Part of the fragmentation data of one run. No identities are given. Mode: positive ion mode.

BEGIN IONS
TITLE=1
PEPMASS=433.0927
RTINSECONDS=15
135.002 2
185.044 13
203.053 25
267.047 5
365.106 100
366.111 11
367.111 4
END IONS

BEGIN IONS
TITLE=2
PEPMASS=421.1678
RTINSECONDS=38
181.072 19
224.091 4
242.100 61
243.104 6
273.052 6
403.104 8
405.101 3
417.095 5
419.153 26
421.169 100
END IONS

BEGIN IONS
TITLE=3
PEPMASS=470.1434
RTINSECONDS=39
138.066 8
181.073 100
182.074 10
255.040 10
273.051 31
289.127 27
293.063 8
399.086 8
417.095 48
418.097 10
END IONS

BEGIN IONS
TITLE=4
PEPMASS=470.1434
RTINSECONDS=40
138.067 7
181.072 100
182.075 10
255.039 10
273.051 31
289.126 20
293.063 9
399.084 7
417.095 47
418.097 9
END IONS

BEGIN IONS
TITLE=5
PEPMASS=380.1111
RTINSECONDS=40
138.066 19
181.072 100
182.076 7
203.054 68
216.125 6
221.065 18
237.031 9
255.041 20
273.051 59
274.052 4
END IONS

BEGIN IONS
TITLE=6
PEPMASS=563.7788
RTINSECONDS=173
147.075 28
181.096 5
227.102 12
233.129 9
244.129 100
245.132 5
280.166 11
377.222 13
407.229 6
504.246 6
END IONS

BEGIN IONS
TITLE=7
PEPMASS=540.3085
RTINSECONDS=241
86.097 14
155.116 16
183.115 14
195.111 11
200.139 73
201.141 11
215.139 100
216.142 15
308.200 15
537.304 12
END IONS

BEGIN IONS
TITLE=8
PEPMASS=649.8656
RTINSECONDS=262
136.076 22
235.147 5
311.079 5
333.063 72
334.065 20
335.062 16
336.063 5
337.106 100
338.108 18
343.135 11
END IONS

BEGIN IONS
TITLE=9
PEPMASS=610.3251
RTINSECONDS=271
70.065 11
136.075 23
155.081 16
185.164 16
213.087 13
213.161 14
217.134 16
230.114 100
337.224 34
365.218 22
END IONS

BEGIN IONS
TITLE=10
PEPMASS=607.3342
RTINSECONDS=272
70.067 17
155.081 20
185.166 19
213.088 18
213.161 19
217.133 18
230.114 100
252.137 16
337.222 26
365.219 17
END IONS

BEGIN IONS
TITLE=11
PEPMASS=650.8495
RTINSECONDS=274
70.065 11
155.080 13
173.128 20
201.125 39
213.086 10
230.114 100
231.116 12
300.195 19
337.224 30
365.217 17
END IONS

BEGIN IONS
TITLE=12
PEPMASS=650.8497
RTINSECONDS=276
155.083 13
173.128 25
183.149 16
201.124 52
230.114 100
231.117 14
300.190 19
337.107 15
337.226 32
365.221 35
END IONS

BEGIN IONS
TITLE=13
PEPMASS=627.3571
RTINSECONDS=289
86.097 11
120.082 5
231.164 5
336.121 5
542.005 11
560.012 5
623.021 9
624.035 100
625.038 17
END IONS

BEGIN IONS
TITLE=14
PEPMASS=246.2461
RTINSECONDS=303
88.077 9
102.094 6
106.086 9
131.004 7
137.019 4
202.220 9
228.235 16
229.246 5
246.245 100
END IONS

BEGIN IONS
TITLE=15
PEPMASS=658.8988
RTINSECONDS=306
183.152 32
188.074 80
205.100 74
211.148 44
251.153 96
292.133 87
324.233 32
336.222 31
364.240 100
574.384 67
END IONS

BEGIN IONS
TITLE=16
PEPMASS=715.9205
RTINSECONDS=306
110.073 22
188.073 56
205.101 59
211.147 24
292.132 67
365.199 100
393.240 29
478.284 63
688.425 55
689.426 24
END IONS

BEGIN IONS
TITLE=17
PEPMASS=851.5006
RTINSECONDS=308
169.136 65
183.152 27
211.147 29
231.173 59
338.139 60
409.213 59
437.208 100
438.211 23
441.313 37
550.294 36
END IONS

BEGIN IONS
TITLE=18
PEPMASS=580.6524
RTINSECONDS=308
70.067 39
86.098 49
169.136 100
183.152 27
195.080 32
231.172 33
338.137 28
424.216 39
500.291 25
514.279 26
END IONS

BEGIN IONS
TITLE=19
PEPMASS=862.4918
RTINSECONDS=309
169.136 11
183.151 4
211.147 6
231.173 10
338.138 10
409.213 11
437.209 17
441.312 7
550.291 6
862.493 100
END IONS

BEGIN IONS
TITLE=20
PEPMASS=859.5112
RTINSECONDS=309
169.136 69
211.148 37
231.173 68
338.139 49
409.212 45
437.210 100
441.317 43
550.292 44
812.461 33
812.954 24
END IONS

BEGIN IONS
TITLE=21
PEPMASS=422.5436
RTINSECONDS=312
124.039 24
131.003 49
149.013 100
167.024 44
END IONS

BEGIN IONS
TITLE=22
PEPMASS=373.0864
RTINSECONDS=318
128.050 28
146.057 8
156.044 34
157.052 7
158.062 7
174.056 11
202.018 50
203.019 8
217.041 100
218.042 13
END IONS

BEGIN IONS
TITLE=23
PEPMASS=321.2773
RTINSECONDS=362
127.075 5
139.073 6
209.152 100
210.154 14
321.278 17
END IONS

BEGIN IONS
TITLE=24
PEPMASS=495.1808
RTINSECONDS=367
133.065 24
147.044 8
201.053 8
243.066 100
244.071 21
END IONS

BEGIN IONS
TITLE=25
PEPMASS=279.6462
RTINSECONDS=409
104.107 29
131.003 19
149.012 24
154.941 21
172.953 19
184.073 100
189.051 19
198.968 34
216.978 47
228.980 20
END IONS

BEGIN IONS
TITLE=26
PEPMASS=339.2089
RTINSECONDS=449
227.084 100
228.081 8
283.095 5
283.144 55
284.148 11
337.102 14
END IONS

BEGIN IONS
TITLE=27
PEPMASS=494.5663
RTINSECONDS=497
242.287 3
251.045 6
307.112 4
331.216 3
337.205 3
339.221 4
363.173 11
478.325 4
494.567 100
END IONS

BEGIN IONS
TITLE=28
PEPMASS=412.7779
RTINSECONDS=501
163.016 17
184.076 9
319.193 28
320.198 8
331.214 8
337.208 100
338.211 19
341.237 8
355.215 18
359.248 21
END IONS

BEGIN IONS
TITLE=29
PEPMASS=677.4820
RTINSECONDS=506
184.073 3
365.138 3
677.482 100
END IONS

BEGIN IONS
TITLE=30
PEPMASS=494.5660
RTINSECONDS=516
184.075 1
337.208 2
339.223 2
478.336 2
494.566 100
END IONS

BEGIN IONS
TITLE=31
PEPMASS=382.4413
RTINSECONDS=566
184.076 17
382.441 100
END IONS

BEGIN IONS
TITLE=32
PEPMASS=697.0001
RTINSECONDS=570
505.340 100
563.379 93
601.529 94
END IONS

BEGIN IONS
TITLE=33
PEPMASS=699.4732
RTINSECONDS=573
117.092 5
184.074 13
599.511 5
601.503 5
699.478 100
END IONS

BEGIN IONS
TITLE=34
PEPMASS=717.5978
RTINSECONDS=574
184.073 37
239.239 7
439.372 7
575.503 42
576.452 6
576.508 15
577.516 17
579.541 17
580.548 8
717.600 100
END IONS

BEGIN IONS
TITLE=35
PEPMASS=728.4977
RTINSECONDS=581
117.092 6
184.071 25
389.251 4
447.290 4
505.321 3
589.553 16
590.564 4
728.495 100
END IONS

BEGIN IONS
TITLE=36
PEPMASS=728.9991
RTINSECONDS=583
175.132 5
184.073 31
306.276 4
339.288 5
505.336 9
563.370 5
589.559 12
590.566 6
727.494 8
728.997 100
END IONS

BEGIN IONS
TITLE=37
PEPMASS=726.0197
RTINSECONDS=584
157.104 48
175.133 55
186.123 49
233.175 45
337.104 92
361.276 100
505.334 76
589.546 90
590.563 64
621.421 60
END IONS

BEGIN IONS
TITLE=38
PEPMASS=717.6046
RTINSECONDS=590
184.075 39
411.348 8
439.384 8
440.383 5
461.360 8
575.501 14
577.524 12
579.534 14
601.512 7
717.600 100
END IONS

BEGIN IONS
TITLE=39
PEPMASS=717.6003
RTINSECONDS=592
184.076 28
411.352 11
412.349 6
439.377 8
575.501 16
577.517 14
579.540 9
580.545 8
715.589 6
717.602 100
END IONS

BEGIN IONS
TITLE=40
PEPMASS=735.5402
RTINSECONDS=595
99.081 4
108.087 6
117.094 5
137.108 5
175.131 5
184.073 100
185.079 7
233.171 4
439.376 6
END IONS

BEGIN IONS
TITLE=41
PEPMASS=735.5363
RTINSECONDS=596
99.080 4
117.091 7
157.121 5
175.132 4
184.074 100
185.075 8
591.527 4
END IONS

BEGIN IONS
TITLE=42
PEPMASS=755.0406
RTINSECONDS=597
184.074 100
END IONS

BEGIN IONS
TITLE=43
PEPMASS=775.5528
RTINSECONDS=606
117.092 7
175.133 9
184.074 100
185.076 6
389.252 6
447.296 8
563.377 6
621.412 5
631.565 41
632.569 19
END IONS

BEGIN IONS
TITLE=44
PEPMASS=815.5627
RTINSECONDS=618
184.074 65
185.075 6
207.992 4
337.103 4
505.334 4
563.378 4
621.419 4
679.466 3
812.617 6
815.560 100
END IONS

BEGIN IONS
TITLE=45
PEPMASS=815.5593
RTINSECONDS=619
117.091 6
184.074 54
185.074 5
389.249 3
447.293 4
505.331 3
621.411 4
812.619 5
813.615 3
815.560 100
END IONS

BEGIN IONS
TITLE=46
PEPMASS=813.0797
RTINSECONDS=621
146.983 5
175.134 4
184.074 100
185.078 7
186.127 4
447.287 5
626.518 5
750.520 5
809.584 7
810.579 5
END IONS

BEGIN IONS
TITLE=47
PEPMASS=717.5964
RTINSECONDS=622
184.073 13
411.344 11
433.331 5
439.379 11
575.503 4
577.514 9
579.528 6
580.551 8
715.587 8
717.598 100
END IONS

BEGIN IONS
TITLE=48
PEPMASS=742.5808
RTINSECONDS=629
184.073 88
262.253 100
263.259 17
280.267 11
532.511 10
544.507 23
545.507 10
562.526 22
605.553 81
606.554 24
END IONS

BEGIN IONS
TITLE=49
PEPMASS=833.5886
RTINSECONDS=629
117.091 21
175.135 18
184.073 100
186.124 14
389.254 13
447.292 17
505.334 27
563.377 18
621.415 20
679.454 17
END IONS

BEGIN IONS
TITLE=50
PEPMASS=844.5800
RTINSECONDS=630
117.090 4
157.123 5
175.131 3
186.123 5
389.251 6
505.332 6
563.375 3
621.421 4
679.466 4
844.581 100
END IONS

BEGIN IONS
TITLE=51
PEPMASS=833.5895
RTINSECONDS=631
117.091 29
175.133 27
184.073 100
389.251 24
447.293 22
505.335 23
563.377 19
621.411 19
679.460 23
737.502 26
END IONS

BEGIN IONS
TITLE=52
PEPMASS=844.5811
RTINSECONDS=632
117.089 4
186.125 4
215.146 4
389.255 4
447.296 4
505.337 5
563.377 5
621.420 4
679.460 5
844.581 100
END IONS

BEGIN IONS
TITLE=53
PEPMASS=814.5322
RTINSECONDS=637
184.044 6
184.074 100
185.076 9
417.245 6
475.283 6
533.334 5
591.370 6
649.411 4
812.614 18
814.535 89
END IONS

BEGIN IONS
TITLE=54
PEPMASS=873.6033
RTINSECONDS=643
117.092 4
175.132 3
447.286 5
505.339 5
563.384 3
575.508 4
621.423 3
679.463 3
737.500 4
873.601 100
END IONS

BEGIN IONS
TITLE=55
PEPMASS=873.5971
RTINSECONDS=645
117.091 4
175.133 4
186.122 4
447.291 4
563.379 6
576.509 4
621.422 5
679.470 3
737.493 4
873.604 100
END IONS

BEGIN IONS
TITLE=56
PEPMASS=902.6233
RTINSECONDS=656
157.102 4
186.126 5
389.254 4
447.295 4
563.379 7
601.522 6
679.463 4
737.504 5
795.550 4
902.620 100
END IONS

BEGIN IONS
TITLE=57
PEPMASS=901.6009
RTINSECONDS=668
87.045 5
99.081 6
200.121 5
417.248 6
475.280 6
601.518 7
602.527 6
649.429 6
765.498 9
901.595 100
END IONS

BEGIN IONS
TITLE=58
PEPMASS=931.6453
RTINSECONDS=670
157.104 4
175.135 3
389.255 4
505.333 5
563.372 4
577.515 4
601.522 4
602.528 3
795.541 4
931.641 100
END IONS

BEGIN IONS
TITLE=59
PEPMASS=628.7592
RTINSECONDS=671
327.252 9
381.303 5
383.324 8
521.453 12
628.758 100
END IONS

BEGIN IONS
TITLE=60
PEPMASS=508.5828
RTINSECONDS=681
506.565 5
508.583 100
END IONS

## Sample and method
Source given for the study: food metagenome
Acquired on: maXis
Study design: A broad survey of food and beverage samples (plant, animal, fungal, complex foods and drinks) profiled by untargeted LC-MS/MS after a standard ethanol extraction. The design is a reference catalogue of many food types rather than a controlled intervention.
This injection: extract: ethanol-water (19:1); setting: solid material, frozen; material: Cake_or_cupcake_chocolate_devils_food_or_fudge_with_icing_or_filling; method: C18 reverse phase UHPLC, ESI positive, Bruker maXis impact HD; food category: food_source_complex
Title: GFOP - Food - Beverage - Data set 1
Accession: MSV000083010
